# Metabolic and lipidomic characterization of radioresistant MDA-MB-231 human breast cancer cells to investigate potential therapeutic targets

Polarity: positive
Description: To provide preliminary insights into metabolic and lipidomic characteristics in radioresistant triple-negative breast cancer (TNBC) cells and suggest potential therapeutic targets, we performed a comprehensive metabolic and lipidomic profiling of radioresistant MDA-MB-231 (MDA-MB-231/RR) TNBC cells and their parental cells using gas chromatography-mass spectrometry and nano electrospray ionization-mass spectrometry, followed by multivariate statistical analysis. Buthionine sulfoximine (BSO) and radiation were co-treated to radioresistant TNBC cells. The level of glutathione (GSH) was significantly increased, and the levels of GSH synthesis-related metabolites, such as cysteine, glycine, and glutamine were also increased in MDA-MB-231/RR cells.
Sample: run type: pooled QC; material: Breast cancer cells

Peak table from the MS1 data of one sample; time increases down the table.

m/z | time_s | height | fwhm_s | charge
693.1 | 62 | 2.2e4 | 1 | -
687.2 | 62 | 1.8e4 | 8 | -
641.4 | 62 | 1.7e4 | 7 | -
791.8 | 62 | 1.6e4 | 1 | -
768.4 | 63 | 2.4e4 | 5 | -
706.5 | 63 | 2.2e4 | 6 | -
504.6 | 63 | 1.8e4 | 3 | -
772.8 | 63 | 1.7e4 | 3 | 1
823.2 | 63 | 1.6e4 | 8 | -
761.8 | 63 | 3.3e4 | 1 | 1
1078.8 | 63 | 2.5e4 | 1 | -
896.6 | 63 | 2.4e4 | 5 | -
537.2 | 63 | 2.1e4 | 3 | -
640.7 | 63 | 2.0e4 | 5 | -
824.0 | 63 | 1.9e4 | 1 | -
774.7 | 63 | 1.9e4 | 2 | -
522.6 | 63 | 1.8e4 | 6 | -
825.4 | 63 | 1.7e4 | 7 | -
1044.5 | 63 | 1.7e4 | 1 | -
984.5 | 63 | 1.6e4 | 2 | -
734.7 | 63 | 2.3e4 | 1 | -
1014.4 | 63 | 2.2e4 | 2 | 1
612.7 | 63 | 2.1e4 | 5 | -
531.7 | 63 | 1.9e4 | 2 | -
775.3 | 63 | 1.8e4 | 2 | -
733.6 | 63 | 3.0e4 | 6 | -
611.4 | 63 | 2.5e4 | 3 | -
624.7 | 63 | 2.2e4 | 14 | -
721.3 | 63 | 2.2e4 | 5 | -
831.8 | 63 | 2.1e4 | 2 | -
623.0 | 63 | 1.9e4 | 8 | -
735.6 | 63 | 1.7e4 | 3 | -
762.4 | 63 | 3.0e4 | 9 | -
759.7 | 63 | 2.5e4 | 1 | -
616.9 | 63 | 2.0e4 | 10 | -
614.6 | 63 | 1.8e4 | 5 | -
812.4 | 63 | 1.8e4 | 5 | -
960.4 | 63 | 1.7e4 | 0 | -
535.0 | 63 | 1.7e4 | 1 | -
799.2 | 63 | 2.6e4 | 5 | -
772.5 | 63 | 1.9e4 | 6 | -
593.3 | 63 | 1.9e4 | 3 | -
508.6 | 63 | 2.6e4 | 2 | -
1070.5 | 63 | 1.8e4 | 2 | -
1007.3 | 63 | 1.8e4 | 5 | -
811.6 | 63 | 1.7e4 | 2 | -
677.1 | 63 | 1.7e4 | 2 | -
533.1 | 63 | 1.7e4 | 4 | -
1033.1 | 63 | 1.6e4 | 6 | -
611.2 | 64 | 3.3e4 | 5 | -
784.3 | 64 | 3.2e4 | 5 | -
815.5 | 64 | 2.1e4 | 9 | -
686.9 | 64 | 1.9e4 | 3 | -
670.7 | 64 | 1.7e4 | 4 | -
782.5 | 64 | 2.7e4 | 4 | -
719.9 | 64 | 2.3e4 | 1 | -
780.7 | 64 | 1.8e4 | 1 | -
734.5 | 64 | 3.1e4 | 8 | -
804.8 | 64 | 2.8e4 | 6 | -
895.5 | 64 | 2.4e4 | 11 | 1
815.9 | 64 | 2.3e4 | 13 | -
747.5 | 64 | 2.3e4 | 7 | -
831.6 | 64 | 1.9e4 | 7 | -
590.8 | 64 | 1.8e4 | 7 | -
730.5 | 64 | 1.7e4 | 2 | -
522.4 | 64 | 1.7e4 | 9 | -
808.9 | 64 | 2.4e4 | 1 | -
1035.6 | 64 | 2.2e4 | 8 | -
1038.7 | 64 | 2.1e4 | 7 | -
641.5 | 64 | 2.0e4 | 1 | -
812.4 | 64 | 2.0e4 | 4 | -
1029.1 | 64 | 1.6e4 | 4 | -
1168.4 | 64 | 2.4e4 | 5 | -
777.2 | 64 | 2.2e4 | 8 | -
810.7 | 64 | 2.1e4 | 3 | -
1034.6 | 64 | 2.1e4 | 3 | -
986.4 | 64 | 1.9e4 | 5 | -
748.3 | 64 | 1.9e4 | 12 | -
1042.8 | 64 | 1.6e4 | 6 | -
628.0 | 64 | 1.6e4 | 3 | -
746.5 | 64 | 3.1e4 | 9 | -
576.6 | 64 | 2.9e4 | 6 | -
612.8 | 64 | 2.2e4 | 8 | -
1170.5 | 64 | 1.7e4 | 1 | -
566.0 | 64 | 1.6e4 | 1 | -
532.1 | 64 | 2.8e4 | 10 | -
615.1 | 64 | 2.5e4 | 4 | -
834.9 | 64 | 2.1e4 | 15 | -
593.0 | 64 | 3.2e4 | 3 | -
797.0 | 64 | 2.3e4 | 6 | -
508.6 | 64 | 2.2e4 | 4 | -
810.2 | 64 | 2.1e4 | 3 | -
532.5 | 64 | 2.1e4 | 2 | -
598.8 | 64 | 2.1e4 | 8 | -
1040.0 | 64 | 1.7e4 | 3 | -
748.0 | 64 | 1.7e4 | 4 | -
824.1 | 64 | 1.6e4 | 6 | -
778.2 | 64 | 1.6e4 | 3 | -
895.1 | 65 | 2.2e4 | 5 | -
718.2 | 65 | 2.2e4 | 3 | -
640.3 | 65 | 1.9e4 | 7 | -
643.1 | 65 | 1.6e4 | 2 | -
814.6 | 65 | 2.2e4 | 8 | -
985.9 | 65 | 1.9e4 | 9 | -
895.4 | 65 | 3.2e4 | 3 | -
718.6 | 65 | 2.2e4 | 3 | -
774.7 | 65 | 2.1e4 | 13 | -
772.9 | 65 | 1.8e4 | 4 | -
600.9 | 65 | 1.8e4 | 8 | -
616.1 | 65 | 1.7e4 | 6 | -
1042.1 | 65 | 1.7e4 | 5 | -
627.0 | 65 | 2.4e4 | 7 | -
625.1 | 65 | 2.1e4 | 5 | -
747.1 | 65 | 1.6e4 | 11 | -
758.1 | 65 | 2.9e4 | 7 | -
585.1 | 65 | 2.5e4 | 5 | -
719.8 | 65 | 2.1e4 | 2 | -
616.7 | 65 | 2.1e4 | 9 | -
790.9 | 65 | 2.0e4 | 7 | -
794.5 | 65 | 1.7e4 | 6 | -
606.4 | 65 | 1.7e4 | 7 | -
676.4 | 65 | 1.7e4 | 9 | -
1009.5 | 65 | 2.9e4 | 0 | -
896.4 | 65 | 2.5e4 | 5 | 1
832.8 | 65 | 2.4e4 | 6 | -
790.4 | 65 | 2.4e4 | 3 | 1
607.2 | 65 | 2.3e4 | 13 | -
985.4 | 65 | 2.2e4 | 6 | -
1008.6 | 65 | 2.1e4 | 4 | -
795.6 | 65 | 2.0e4 | 4 | -
826.1 | 65 | 1.8e4 | 0 | -
610.1 | 65 | 2.7e4 | 2 | -
579.4 | 65 | 2.2e4 | 8 | -
576.1 | 65 | 1.8e4 | 6 | -
844.3 | 65 | 1.6e4 | 2 | -
608.7 | 65 | 3.2e4 | 13 | -
808.6 | 65 | 3.0e4 | 3 | -
832.0 | 65 | 2.0e4 | 2 | -
613.1 | 65 | 1.7e4 | 6 | -
1040.4 | 65 | 1.7e4 | 4 | -
565.1 | 65 | 1.7e4 | 5 | -
612.3 | 66 | 2.5e4 | 9 | -
1034.1 | 66 | 2.5e4 | 5 | -
798.7 | 66 | 2.4e4 | 6 | -
835.5 | 66 | 2.1e4 | 2 | -
1008.1 | 66 | 2.0e4 | 2 | -
944.1 | 66 | 1.6e4 | 3 | -
720.8 | 66 | 2.6e4 | 3 | -
834.4 | 66 | 2.2e4 | 2 | -
808.7 | 66 | 2.1e4 | 8 | -
834.5 | 66 | 2.1e4 | 17 | -
744.4 | 66 | 2.0e4 | 7 | -
823.7 | 66 | 1.9e4 | 5 | -
984.8 | 66 | 1.9e4 | 6 | -
833.7 | 66 | 1.8e4 | 4 | -
735.8 | 66 | 1.8e4 | 3 | -
830.5 | 66 | 1.6e4 | 8 | -
609.6 | 66 | 2.3e4 | 3 | -
684.9 | 66 | 2.2e4 | 3 | -
704.4 | 66 | 2.1e4 | 6 | -
1035.5 | 66 | 2.1e4 | 3 | -
1037.2 | 66 | 1.7e4 | 8 | -
1041.0 | 66 | 1.7e4 | 3 | -
599.1 | 66 | 1.6e4 | 2 | -
578.4 | 66 | 3.2e4 | 4 | -
627.2 | 66 | 1.9e4 | 4 | -
721.5 | 66 | 1.9e4 | 6 | -
1088.6 | 66 | 1.8e4 | 2 | -
832.3 | 66 | 1.8e4 | 8 | -
1009.0 | 66 | 3.1e4 | 2 | -
796.8 | 66 | 1.7e4 | 1 | -
759.5 | 66 | 3.1e4 | 9 | -
734.7 | 66 | 2.4e4 | 1 | -
1033.8 | 66 | 2.2e4 | 6 | -
792.4 | 66 | 1.9e4 | 7 | -
614.7 | 66 | 1.7e4 | 4 | -
1157.0 | 66 | 1.6e4 | 2 | -
684.0 | 66 | 2.2e4 | 4 | -
585.2 | 66 | 2.2e4 | 4 | -
576.5 | 66 | 2.2e4 | 1 | -
1169.3 | 66 | 2.0e4 | 13 | -
1057.6 | 66 | 1.9e4 | 2 | 1
825.8 | 66 | 1.7e4 | 13 | -
784.5 | 66 | 3.2e4 | 4 | -
759.9 | 66 | 3.0e4 | 1 | -
508.6 | 66 | 2.6e4 | 5 | -
1014.6 | 66 | 2.2e4 | 3 | -
896.3 | 66 | 2.1e4 | 2 | -
784.2 | 66 | 2.0e4 | 1 | -
598.7 | 66 | 1.8e4 | 13 | -
630.3 | 66 | 1.6e4 | 3 | -
704.6 | 66 | 1.9e4 | 1 | -
824.5 | 66 | 1.8e4 | 3 | -
831.2 | 66 | 1.6e4 | 5 | -
531.7 | 66 | 1.6e4 | 3 | -
757.8 | 67 | 2.0e4 | 1 | -
1036.9 | 67 | 1.8e4 | 3 | -
830.5 | 67 | 1.7e4 | 8 | -
622.9 | 67 | 1.7e4 | 3 | -
686.2 | 67 | 1.7e4 | 1 | -
